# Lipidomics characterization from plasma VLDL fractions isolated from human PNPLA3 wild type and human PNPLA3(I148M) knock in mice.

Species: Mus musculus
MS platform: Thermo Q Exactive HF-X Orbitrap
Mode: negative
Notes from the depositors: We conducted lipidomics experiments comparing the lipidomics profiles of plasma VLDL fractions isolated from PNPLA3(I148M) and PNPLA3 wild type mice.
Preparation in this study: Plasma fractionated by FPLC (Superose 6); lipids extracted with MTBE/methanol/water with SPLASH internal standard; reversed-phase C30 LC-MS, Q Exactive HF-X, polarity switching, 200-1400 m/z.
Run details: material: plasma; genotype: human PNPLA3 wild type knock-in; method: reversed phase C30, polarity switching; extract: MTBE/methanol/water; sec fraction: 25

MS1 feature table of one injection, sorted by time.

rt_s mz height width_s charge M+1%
869 794.5728 7.9e4 10 - -
869 514.8945 6.2e4 5 - -
870 230.9862 2.6e5 164 - -
870 632.8835 8.8e4 18 - -
870 239.9027 6.6e4 6 - -
871 446.9065 9.0e4 12 - -
871 383.1186 7.2e4 24 - -
871 756.9458 6.8e4 11 - -
871 245.9889 6.6e4 6 - -
872 1017.8382 1.5e5 9 - -
872 312.9110 1.2e5 9 - -
872 853.6455 1.1e5 9 - -
872 742.5405 7.9e4 4 - -
872 212.9105 1.9e5 9 - -
872 1018.8420 1.6e5 7 1 68
872 1044.8594 8.1e4 5 - -
872 838.9480 7.8e4 10 - -
873 396.8914 1.2e5 24 - -
873 285.9091 8.9e4 31 - -
873 511.4739 6.9e4 6 - -
874 562.8742 1.2e5 17 - -
874 1075.8853 1.0e5 8 - -
874 301.1149 9.1e4 26 - -
874 854.6436 9.0e4 6 - -
874 543.0273 7.0e4 11 - -
875 224.8609 1.4e5 35 - -
875 772.9590 1.0e5 18 - -
875 666.5115 6.8e4 19 - -
876 249.0060 3.0e5 11 - -
876 550.8804 2.2e5 11 - -
876 248.9354 1.4e5 12 - -
876 588.8353 1.1e5 39 - -
877 343.1239 2.4e5 54 - -
877 482.9576 2.0e5 11 - -
877 688.9583 1.9e5 31 - -
877 913.6051 1.4e5 11 1 65
877 1034.5549 1.4e5 13 1 70
877 960.5511 1.4e5 9 1 62
877 514.9217 1.1e5 44 - -
877 610.8428 1.0e5 83 - -
